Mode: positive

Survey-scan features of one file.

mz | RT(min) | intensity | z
512.813 | 18.82 | 6.1e0 | -
107.951 | 18.82 | 1.9e1 | -
136.952 | 18.82 | 5.1e0 | -
130.969 | 18.83 | 4.4e1 | -
100.932 | 18.83 | 1.2e1 | -
141.005 | 18.84 | 7.1e0 | -
139.968 | 18.85 | 2.8e1 | -
111.973 | 18.85 | 6.1e0 | -
263.873 | 18.87 | 2.1e1 | -
112.961 | 18.87 | 9.1e0 | -
106.991 | 18.87 | 4.1e0 | -
146.942 | 18.88 | 2.1e1 | -
124.958 | 18.88 | 5.1e0 | -
142.966 | 18.89 | 2.8e1 | -
128.029 | 18.91 | 4.8e0 | -
139.966 | 18.92 | 2.5e1 | -
163.943 | 18.92 | 1.8e1 | -
187.975 | 18.92 | 4.1e0 | -
235.872 | 18.92 | 9.1e0 | -
179.071 | 18.92 | 3.0e0 | -
159.965 | 18.93 | 2.2e1 | -
114.971 | 18.95 | 1.3e1 | -
144.968 | 18.95 | 4.1e0 | -
191.944 | 18.95 | 3.0e0 | -
146.937 | 18.98 | 2.3e1 | -
106.995 | 18.98 | 3.0e0 | -
135.950 | 18.99 | 3.4e1 | -
111.970 | 18.99 | 9.1e0 | -
193.926 | 18.99 | 8.1e0 | -
139.027 | 18.99 | 5.1e0 | -
409.804 | 18.99 | 4.1e0 | -
100.934 | 19.00 | 1.1e1 | -
111.027 | 19.03 | 4.1e0 | -
159.971 | 19.03 | 2.2e1 | -
145.931 | 19.04 | 4.3e1 | -
143.961 | 19.04 | 3.5e1 | -
258.887 | 19.04 | 2.4e1 | -
130.970 | 19.05 | 4.2e1 | -
470.806 | 19.05 | 7.1e0 | -
112.949 | 19.05 | 5.3e0 | -
139.021 | 19.06 | 4.1e0 | -
241.888 | 19.07 | 1.4e1 | -
133.946 | 19.07 | 6.1e0 | -
126.976 | 19.08 | 5.1e0 | -
261.882 | 19.08 | 4.1e0 | -
117.936 | 19.09 | 3.6e1 | -
100.931 | 19.09 | 1.2e1 | -
144.957 | 19.10 | 7.1e0 | -
116.949 | 19.11 | 5.1e0 | -
187.959 | 19.11 | 4.1e0 | -
161.967 | 19.11 | 3.0e0 | -
183.966 | 19.12 | 5.1e0 | -
106.988 | 19.12 | 5.1e0 | -
118.946 | 19.13 | 4.0e1 | -
156.973 | 19.13 | 9.1e0 | -
137.963 | 19.14 | 6.1e0 | -
130.968 | 19.15 | 3.9e1 | -
142.964 | 19.16 | 2.3e1 | -
111.966 | 19.16 | 3.0e0 | -
139.962 | 19.18 | 2.0e1 | -
287.887 | 19.18 | 6.1e0 | -
141.009 | 19.18 | 3.0e0 | -
100.932 | 19.19 | 9.1e0 | -
115.934 | 19.19 | 3.0e0 | -
154.972 | 19.20 | 9.9e0 | -
157.966 | 19.20 | 3.0e0 | -
142.968 | 19.21 | 1.7e1 | -
116.952 | 19.22 | 4.4e0 | -
143.959 | 19.24 | 3.7e1 | 1
262.861 | 19.24 | 1.5e1 | -
112.964 | 19.24 | 4.1e0 | -
143.963 | 19.25 | 3.4e1 | -
152.971 | 19.25 | 5.1e0 | -
523.701 | 19.27 | 3.0e0 | -
139.965 | 19.28 | 2.3e1 | -
107.953 | 19.28 | 2.0e1 | -
223.051 | 19.29 | 5.1e0 | -
156.970 | 19.31 | 9.1e0 | -
137.967 | 19.31 | 5.1e0 | -
280.859 | 19.31 | 4.1e0 | -
141.894 | 19.31 | 4.1e0 | -
125.965 | 19.31 | 3.0e0 | -
241.892 | 19.32 | 1.8e1 | -
139.974 | 19.33 | 1.6e1 | -
149.955 | 19.33 | 6.1e0 | -
163.094 | 19.33 | 3.0e0 | -
115.940 | 19.33 | 3.0e0 | -
105.939 | 19.34 | 4.1e0 | -
124.959 | 19.35 | 3.0e0 | -
159.965 | 19.36 | 1.4e1 | -
171.156 | 19.36 | 5.1e0 | -
184.971 | 19.37 | 1.2e1 | -
163.094 | 19.37 | 3.0e0 | -
135.949 | 19.38 | 4.1e1 | -
186.960 | 19.38 | 3.4e1 | -
195.915 | 19.38 | 1.1e1 | -
158.003 | 19.39 | 6.1e0 | -
275.891 | 19.41 | 6.1e0 | -
102.017 | 19.42 | 3.0e0 | -
182.979 | 19.43 | 1.8e1 | -
139.967 | 19.43 | 1.8e1 | -
126.956 | 19.44 | 8.1e0 | -
145.937 | 19.45 | 3.6e1 | -
